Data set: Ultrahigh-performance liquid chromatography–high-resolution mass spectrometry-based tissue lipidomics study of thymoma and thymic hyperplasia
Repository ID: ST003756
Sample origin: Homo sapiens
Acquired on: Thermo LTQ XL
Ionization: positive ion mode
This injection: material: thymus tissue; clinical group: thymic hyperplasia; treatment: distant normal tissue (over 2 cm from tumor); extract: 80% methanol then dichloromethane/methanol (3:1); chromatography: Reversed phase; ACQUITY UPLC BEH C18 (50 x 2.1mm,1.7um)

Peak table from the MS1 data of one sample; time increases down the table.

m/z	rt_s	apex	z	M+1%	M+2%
161.071	772	3.9e3	-	-	-
160.181	772	2.9e3	-	-	-
384.335	773	7.5e3	-	-	-
330.264	773	2.5e3	-	-	-
429.372	775	5.6e3	-	-	-
157.134	775	5.4e3	-	-	-
663.574	775	4.8e3	-	-	-
633.484	775	4.6e3	1	59	-
385.340	775	3.4e3	-	-	-
761.228	775	3.1e3	-	-	-
115.086	775	2.5e3	-	-	-
640.586	776	2.3e4	1	35	-
200.146	777	4.9e3	-	-	-
473.397	777	3.0e3	-	-	-
617.510	779	7.3e3	1	35	-
494.527	779	6.7e3	-	-	-
774.636	779	5.9e3	-	-	-
428.394	779	2.5e3	-	-	-
198.274	780	6.8e3	-	-	-
385.360	780	3.3e3	-	-	-
339.333	780	2.7e3	-	-	-
966.062	780	2.5e3	-	-	-
125.071	781	4.9e3	-	-	-
429.364	781	3.9e3	-	-	-
614.560	781	3.0e3	-	-	-
200.142	782	5.1e3	-	-	-
384.368	782	4.6e3	-	-	-
384.337	783	1.4e4	1	34	-
429.395	783	1.1e4	1	28	-
145.017	783	3.4e3	-	-	-
116.081	784	7.1e3	-	-	-
198.277	785	6.8e3	-	-	-
139.123	785	5.7e3	-	-	-
667.605	785	4.9e3	-	-	-
384.321	785	3.4e3	-	-	-
638.571	786	3.4e4	1	39	-
200.145	786	5.4e3	-	-	-
429.435	786	3.3e3	-	-	-
314.269	786	3.2e3	-	-	-
643.526	786	3.1e3	-	-	-
